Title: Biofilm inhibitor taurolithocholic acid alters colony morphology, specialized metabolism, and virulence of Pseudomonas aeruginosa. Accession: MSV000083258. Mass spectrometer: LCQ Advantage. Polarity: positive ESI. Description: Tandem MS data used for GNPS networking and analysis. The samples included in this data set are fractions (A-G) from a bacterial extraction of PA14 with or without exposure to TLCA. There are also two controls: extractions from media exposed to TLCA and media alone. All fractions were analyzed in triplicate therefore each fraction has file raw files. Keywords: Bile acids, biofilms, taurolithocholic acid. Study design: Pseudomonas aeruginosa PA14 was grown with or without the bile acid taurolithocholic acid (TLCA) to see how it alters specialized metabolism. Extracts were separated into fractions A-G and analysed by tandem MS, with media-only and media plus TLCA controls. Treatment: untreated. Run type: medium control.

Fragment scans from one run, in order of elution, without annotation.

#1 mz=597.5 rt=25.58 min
177.7 / 7 | 193.7 / 19 | 242.6 / 10 | 249.4 / 12 | 250.0 / 11 | 278.7 / 7 | 298.4 / 27 | 305.6 / 85 | 324.7 / 7 | 354.7 / 40 | 361.5 / 83 | 362.2 / 37 | 368.2 / 6 | 369.5 / 6 | 372.2 / 6 | 385.8 / 11 | 386.5 / 8 | 390.8 / 8 | 402.0 / 5 | 410.1 / 11 | 410.7 / 11 | 417.5 / 58 | 418.2 / 29 | 440.3 / 8 | 448.2 / 7 | 466.7 / 22 | 467.6 / 5 | 480.7 / 11 | 484.0 / 13 | 485.2 / 62 | 498.3 / 27 | 541.1 / 100 | 541.7 / 29 | 578.9 / 54 | 580.0 / 9 | 595.0 / 7

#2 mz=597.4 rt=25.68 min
186.4 / 13 | 193.6 / 21 | 242.3 / 9 | 249.5 / 12 | 278.8 / 6 | 298.5 / 27 | 299.1 / 5 | 304.9 / 5 | 305.5 / 50 | 345.9 / 5 | 354.6 / 53 | 355.9 / 7 | 361.5 / 71 | 362.2 / 10 | 386.5 / 15 | 390.7 / 8 | 409.8 / 6 | 410.8 / 11 | 417.8 / 66 | 429.4 / 6 | 448.6 / 9 | 454.5 / 7 | 462.7 / 6 | 466.8 / 29 | 479.4 / 9 | 480.5 / 6 | 483.0 / 8 | 484.0 / 8 | 485.0 / 27 | 498.0 / 27 | 498.6 / 30 | 499.5 / 5 | 541.3 / 100 | 578.8 / 64 | 579.9 / 23 | 595.7 / 6

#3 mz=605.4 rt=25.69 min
313.5 / 5 | 362.0 / 2 | 369.8 / 14 | 410.3 / 5 | 417.7 / 5 | 418.7 / 6 | 425.0 / 4 | 425.7 / 38 | 436.9 / 6 | 482.8 / 5 | 483.9 / 5 | 493.1 / 57 | 512.9 / 2 | 549.2 / 100 | 594.9 / 39 | 595.8 / 6 | 605.0 / 3

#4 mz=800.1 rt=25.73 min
618.0 / 100 | 709.3 / 79 | 781.3 / 10 | 785.0 / 6 | 800.3 / 31

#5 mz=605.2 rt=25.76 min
306.5 / 4 | 313.6 / 3 | 368.7 / 5 | 369.6 / 14 | 380.9 / 2 | 410.0 / 4 | 418.3 / 4 | 424.2 / 2 | 425.6 / 34 | 436.9 / 4 | 493.0 / 60 | 493.9 / 2 | 514.3 / 3 | 549.0 / 100 | 549.7 / 6 | 594.9 / 45

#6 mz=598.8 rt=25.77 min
249.7 / 4 | 250.5 / 4 | 298.3 / 3 | 299.3 / 6 | 306.0 / 15 | 306.6 / 2 | 354.8 / 11 | 355.7 / 4 | 361.2 / 8 | 362.4 / 16 | 363.2 / 3 | 372.4 / 3 | 386.4 / 4 | 387.3 / 2 | 402.8 / 4 | 410.9 / 10 | 411.5 / 5 | 418.1 / 25 | 418.8 / 20 | 466.7 / 5 | 467.9 / 3 | 468.8 / 2 | 481.5 / 3 | 482.7 / 4 | 485.3 / 9 | 486.0 / 24 | 498.3 / 3 | 499.5 / 4 | 500.4 / 4 | 541.9 / 100 | 542.6 / 13 | 579.0 / 5 | 579.8 / 4 | 580.9 / 8 | 581.9 / 3 | 594.7 / 2

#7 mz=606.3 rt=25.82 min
369.8 / 4 | 410.2 / 3 | 425.6 / 13 | 426.3 / 8 | 492.9 / 11 | 493.6 / 33 | 549.5 / 100 | 550.1 / 12 | 595.1 / 9 | 596.0 / 5

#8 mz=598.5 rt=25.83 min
186.6 / 2 | 193.4 / 3 | 243.1 / 4 | 249.5 / 4 | 298.3 / 7 | 299.5 / 2 | 305.7 / 12 | 306.5 / 11 | 307.2 / 4 | 353.5 / 3 | 354.6 / 17 | 355.4 / 9 | 361.4 / 11 | 362.3 / 16 | 372.6 / 2 | 374.3 / 2 | 391.8 / 2 | 402.4 / 2 | 410.1 / 4 | 410.9 / 7 | 416.2 / 3 | 417.5 / 13 | 418.3 / 46 | 466.7 / 7 | 467.8 / 4 | 481.2 / 2 | 485.3 / 28 | 486.1 / 15 | 498.3 / 6 | 499.3 / 5 | 540.9 / 6 | 541.8 / 100 | 579.0 / 6 | 580.0 / 10 | 580.9 / 5 | 595.8 / 5

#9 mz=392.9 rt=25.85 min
113.6 / 5 | 148.9 / 100 | 149.9 / 52 | 150.9 / 14 | 162.7 / 2 | 165.8 / 3 | 166.6 / 51 | 167.7 / 37 | 168.7 / 7 | 180.7 / 4 | 200.2 / 2 | 258.7 / 3 | 259.6 / 3 | 260.4 / 20 | 261.3 / 29 | 262.3 / 6 | 263.0 / 2 | 278.0 / 8 | 278.7 / 53 | 279.6 / 95 | 280.7 / 16

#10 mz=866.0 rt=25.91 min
252.0 / 2 | 316.8 / 4 | 334.5 / 15 | 348.7 / 8 | 350.4 / 5 | 352.3 / 7 | 362.7 / 3 | 363.9 / 2 | 366.5 / 10 | 380.0 / 3 | 394.2 / 2 | 474.9 / 64 | 476.0 / 7 | 485.9 / 3 | 488.7 / 8 | 489.7 / 5 | 490.6 / 7 | 491.7 / 23 | 492.4 / 22 | 493.2 / 9 | 503.5 / 4 | 504.8 / 7 | 505.4 / 8 | 506.3 / 100 | 507.5 / 19 | 538.1 / 2 | 707.4 / 3 | 866.1 / 18

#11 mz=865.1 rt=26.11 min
316.8 / 6 | 334.5 / 15 | 347.8 / 2 | 348.7 / 4 | 351.4 / 3 | 352.4 / 6 | 362.5 / 5 | 364.6 / 3 | 366.1 / 8 | 380.3 / 7 | 394.3 / 5 | 474.9 / 100 | 483.4 / 3 | 485.5 / 2 | 486.8 / 2 | 488.3 / 5 | 489.6 / 11 | 490.9 / 12 | 492.0 / 34 | 492.6 / 8 | 504.6 / 9 | 505.5 / 24 | 506.3 / 99 | 707.1 / 5 | 865.1 / 68

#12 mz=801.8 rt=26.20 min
518.3 / 100 | 801.9 / 27

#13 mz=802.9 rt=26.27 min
413.2 / 16 | 471.9 / 14 | 533.0 / 9 | 558.1 / 6 | 747.0 / 15 | 761.4 / 100 | 767.1 / 5 | 802.6 / 37

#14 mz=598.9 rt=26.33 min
194.0 / 4 | 242.1 / 4 | 243.3 / 6 | 249.4 / 5 | 250.4 / 3 | 298.3 / 4 | 299.1 / 6 | 299.8 / 4 | 305.8 / 6 | 306.5 / 9 | 310.7 / 4 | 324.8 / 3 | 354.5 / 8 | 355.4 / 15 | 360.8 / 5 | 362.0 / 26 | 362.6 / 37 | 363.4 / 3 | 371.9 / 3 | 391.0 / 3 | 403.5 / 3 | 411.4 / 6 | 418.3 / 75 | 419.2 / 12 | 467.5 / 3 | 468.8 / 4 | 485.2 / 7 | 486.0 / 31 | 498.2 / 5 | 498.8 / 5 | 500.1 / 5 | 501.3 / 3 | 542.0 / 100 | 542.6 / 17 | 580.1 / 6 | 581.0 / 9

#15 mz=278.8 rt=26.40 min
148.8 / 37 | 165.9 / 38 | 166.6 / 100 | 198.5 / 3 | 201.0 / 12 | 204.4 / 23 | 250.4 / 2 | 266.8 / 7

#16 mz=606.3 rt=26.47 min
353.9 / 2 | 369.3 / 2 | 370.1 / 2 | 410.2 / 3 | 425.7 / 9 | 426.4 / 5 | 437.3 / 5 | 493.5 / 37 | 549.5 / 100 | 550.2 / 10 | 595.0 / 8 | 596.1 / 7 | 606.3 / 3

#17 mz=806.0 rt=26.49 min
412.9 / 46 | 414.0 / 100 | 415.1 / 55 | 446.2 / 8 | 507.4 / 7 | 510.2 / 5 | 551.7 / 28 | 584.9 / 12 | 646.2 / 28 | 647.9 / 8 | 665.2 / 7 | 703.7 / 4 | 732.4 / 8 | 746.3 / 11 | 805.9 / 49

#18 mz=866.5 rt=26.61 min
317.7 / 3 | 334.5 / 13 | 335.7 / 3 | 348.4 / 4 | 349.7 / 3 | 352.3 / 7 | 353.2 / 4 | 364.0 / 3 | 366.2 / 5 | 474.9 / 48 | 475.9 / 28 | 479.8 / 4 | 483.5 / 4 | 487.1 / 5 | 488.4 / 5 | 490.2 / 4 | 491.3 / 16 | 492.3 / 30 | 493.4 / 9 | 503.1 / 5 | 504.1 / 4 | 505.3 / 6 | 506.0 / 24 | 506.7 / 65 | 507.6 / 20 | 661.4 / 5 | 866.1 / 100

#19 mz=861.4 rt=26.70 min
562.0 / 66 | 615.2 / 68 | 665.0 / 20 | 675.5 / 68 | 702.3 / 8 | 711.0 / 28 | 760.7 / 35 | 762.5 / 100 | 800.2 / 14 | 829.4 / 36 | 842.8 / 16 | 861.5 / 25

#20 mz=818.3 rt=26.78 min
327.1 / 46 | 622.5 / 76 | 638.4 / 75 | 643.2 / 74 | 646.1 / 45 | 755.0 / 39 | 781.3 / 100 | 803.3 / 19 | 818.2 / 95

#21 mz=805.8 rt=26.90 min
300.8 / 5 | 397.1 / 8 | 413.0 / 65 | 414.0 / 100 | 415.0 / 69 | 536.8 / 7 | 587.0 / 2 | 709.3 / 4 | 714.3 / 3 | 759.3 / 6 | 766.9 / 2

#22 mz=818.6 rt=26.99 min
521.3 / 75 | 525.2 / 27 | 562.8 / 10 | 583.7 / 10 | 656.5 / 27 | 677.2 / 21 | 689.8 / 36 | 734.5 / 100 | 786.4 / 59

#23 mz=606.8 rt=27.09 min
313.5 / 3 | 330.0 / 2 | 354.6 / 3 | 370.1 / 6 | 371.3 / 3 | 410.5 / 7 | 411.6 / 2 | 418.9 / 7 | 426.1 / 16 | 426.8 / 5 | 427.6 / 5 | 484.8 / 2 | 493.8 / 55 | 494.5 / 5 | 514.8 / 4 | 521.1 / 3 | 549.5 / 33 | 550.1 / 100 | 550.8 / 8 | 595.1 / 10 | 596.0 / 12 | 597.0 / 6 | 597.7 / 3

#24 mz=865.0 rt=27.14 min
290.8 / 3 | 316.9 / 4 | 334.4 / 20 | 338.9 / 4 | 348.1 / 4 | 348.8 / 3 | 351.5 / 4 | 352.3 / 9 | 362.9 / 10 | 364.2 / 4 | 366.2 / 7 | 366.9 / 2 | 379.7 / 4 | 380.6 / 8 | 394.5 / 3 | 474.9 / 94 | 486.7 / 2 | 489.2 / 4 | 489.9 / 5 | 491.2 / 9 | 491.9 / 25 | 492.6 / 15 | 502.5 / 6 | 504.6 / 6 | 506.1 / 100 | 506.7 / 6 | 533.0 / 4 | 594.7 / 4 | 661.0 / 4 | 707.3 / 8 | 865.0 / 41

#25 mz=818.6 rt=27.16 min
561.5 / 97 | 589.1 / 70 | 626.0 / 68 | 707.1 / 59 | 723.3 / 57 | 727.7 / 81 | 730.5 / 100 | 738.2 / 14 | 799.7 / 22

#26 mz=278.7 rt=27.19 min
148.8 / 45 | 165.8 / 9 | 166.6 / 100 | 180.4 / 9 | 189.4 / 27 | 204.4 / 14 | 254.1 / 3 | 279.0 / 10

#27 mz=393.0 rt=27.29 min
111.9 / 2 | 112.9 / 3 | 113.6 / 4 | 148.9 / 100 | 149.9 / 57 | 151.0 / 11 | 162.7 / 6 | 163.9 / 3 | 166.7 / 44 | 167.6 / 34 | 168.9 / 3 | 181.7 / 3 | 260.2 / 17 | 261.4 / 36 | 262.3 / 2 | 278.7 / 48 | 279.7 / 93 | 280.7 / 17

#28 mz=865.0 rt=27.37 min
308.1 / 4 | 316.9 / 5 | 321.4 / 2 | 334.4 / 18 | 346.9 / 5 | 348.6 / 8 | 350.2 / 2 | 351.2 / 3 | 352.3 / 25 | 353.9 / 3 | 362.8 / 5 | 365.1 / 4 | 366.3 / 13 | 378.8 / 2 | 379.7 / 5 | 380.6 / 4 | 393.0 / 4 | 474.9 / 100 | 478.7 / 2 | 482.4 / 3 | 485.8 / 4 | 488.6 / 7 | 490.2 / 7 | 491.2 / 30 | 492.0 / 43 | 502.3 / 3 | 503.1 / 3 | 504.5 / 15 | 505.7 / 62 | 506.4 / 81 | 521.9 / 4 | 544.8 / 3 | 707.2 / 3 | 732.6 / 3 | 857.9 / 2 | 865.0 / 45

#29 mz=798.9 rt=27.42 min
409.1 / 17 | 496.1 / 18 | 595.2 / 16 | 603.8 / 33 | 617.0 / 61 | 653.9 / 11 | 713.1 / 5 | 729.6 / 25 | 799.1 / 100

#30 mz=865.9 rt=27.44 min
308.2 / 2 | 334.5 / 13 | 348.7 / 5 | 352.3 / 17 | 362.7 / 3 | 366.3 / 4 | 380.1 / 4 | 381.2 / 2 | 394.3 / 8 | 474.9 / 94 | 475.9 / 13 | 489.4 / 7 | 490.1 / 6 | 491.5 / 24 | 492.2 / 27 | 493.2 / 10 | 501.3 / 3 | 504.0 / 7 | 504.7 / 2 | 505.4 / 9 | 506.3 / 100 | 507.5 / 8 | 866.1 / 10

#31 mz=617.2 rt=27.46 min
202.7 / 22 | 324.0 / 56 | 328.8 / 22 | 336.6 / 46 | 394.6 / 19 | 475.0 / 40 | 490.3 / 18 | 506.9 / 4 | 517.6 / 12 | 535.9 / 21 | 538.5 / 31 | 573.8 / 9 | 585.4 / 59 | 616.9 / 100

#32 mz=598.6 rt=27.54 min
242.4 / 3 | 249.5 / 3 | 278.5 / 3 | 298.4 / 9 | 305.9 / 15 | 354.1 / 2 | 354.8 / 7 | 355.5 / 3 | 360.5 / 3 | 361.3 / 5 | 362.1 / 27 | 362.8 / 3 | 386.6 / 2 | 402.7 / 3 | 409.9 / 3 | 410.9 / 11 | 418.0 / 39 | 418.9 / 8 | 467.0 / 3 | 467.8 / 3 | 483.9 / 3 | 485.5 / 24 | 498.3 / 4 | 499.5 / 4 | 541.7 / 100 | 578.9 / 4 | 579.9 / 7 | 580.9 / 3 | 598.3 / 4

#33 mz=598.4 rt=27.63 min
242.2 / 3 | 243.0 / 5 | 249.5 / 11 | 278.7 / 3 | 298.6 / 11 | 299.5 / 4 | 305.9 / 22 | 306.6 / 5 | 354.7 / 21 | 355.8 / 7 | 361.9 / 34 | 362.8 / 4 | 372.0 / 3 | 386.3 / 3 | 387.4 / 3 | 390.4 / 4 | 402.1 / 5 | 410.1 / 12 | 411.2 / 8 | 417.9 / 44 | 418.7 / 8 | 466.8 / 9 | 467.8 / 5 | 481.6 / 3 | 483.9 / 9 | 485.3 / 28 | 485.9 / 19 | 497.8 / 6 | 498.5 / 9 | 499.1 / 3 | 541.7 / 100 | 578.9 / 10 | 579.8 / 19 | 580.9 / 8 | 596.0 / 6 | 598.5 / 3

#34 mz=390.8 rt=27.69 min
112.6 / 3 | 148.9 / 100 | 162.9 / 4 | 166.6 / 58 | 180.5 / 4 | 260.3 / 19 | 278.6 / 80

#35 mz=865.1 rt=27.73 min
316.7 / 8 | 333.2 / 4 | 334.5 / 24 | 348.6 / 10 | 351.6 / 5 | 352.5 / 8 | 362.6 / 6 | 365.3 / 2 | 366.5 / 6 | 379.3 / 3 | 380.3 / 7 | 474.9 / 73 | 488.3 / 2 | 489.4 / 9 | 491.2 / 25 | 492.2 / 38 | 498.1 / 2 | 503.6 / 5 | 505.0 / 20 | 506.2 / 100 | 507.3 / 3 | 529.1 / 6 | 811.9 / 4 | 813.5 / 2 | 865.1 / 38

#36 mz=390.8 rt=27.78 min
112.5 / 4 | 148.9 / 100 | 162.9 / 3 | 166.6 / 50 | 180.6 / 3 | 259.8 / 7 | 260.5 / 9 | 277.8 / 4 | 278.6 / 66

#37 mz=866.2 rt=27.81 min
334.6 / 14 | 352.6 / 7 | 366.6 / 5 | 394.5 / 3 | 395.4 / 3 | 474.9 / 90 | 475.9 / 17 | 480.3 / 5 | 486.1 / 2 | 489.3 / 5 | 490.2 / 9 | 491.2 / 12 | 492.4 / 34 | 493.3 / 6 | 502.2 / 3 | 503.8 / 3 | 505.0 / 7 | 506.4 / 100 | 507.5 / 13 | 707.4 / 3 | 866.1 / 62

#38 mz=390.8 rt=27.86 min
112.4 / 3 | 148.9 / 100 | 162.8 / 3 | 166.6 / 53 | 180.7 / 3 | 259.7 / 4 | 260.4 / 15 | 278.6 / 79

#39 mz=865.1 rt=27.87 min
306.1 / 4 | 308.5 / 8 | 316.8 / 4 | 334.2 / 11 | 346.3 / 2 | 348.7 / 12 | 350.3 / 4 | 352.2 / 5 | 362.8 / 10 | 365.2 / 4 | 365.9 / 4 | 366.6 / 4 | 376.9 / 2 | 377.8 / 3 | 378.9 / 4 | 380.2 / 7 | 393.6 / 3 | 396.6 / 3 | 474.1 / 2 | 474.9 / 85 | 482.8 / 8 | 484.3 / 2 | 487.8 / 12 | 488.7 / 4 | 490.9 / 4 | 491.7 / 39 | 492.3 / 24 | 503.2 / 3 | 504.2 / 3 | 505.3 / 4 | 506.2 / 100 | 677.0 / 2 | 707.4 / 3 | 847.9 / 4 | 865.1 / 45

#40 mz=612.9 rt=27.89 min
249.2 / 17 | 285.6 / 60 | 317.5 / 11 | 356.0 / 4 | 361.7 / 11 | 385.8 / 13 | 417.8 / 43 | 477.0 / 19 | 486.4 / 61 | 495.2 / 39 | 496.6 / 12 | 498.8 / 100 | 518.5 / 26 | 533.4 / 13 | 574.7 / 42 | 598.8 / 26 | 605.9 / 8 | 609.0 / 6 | 610.0 / 32 | 613.2 / 17
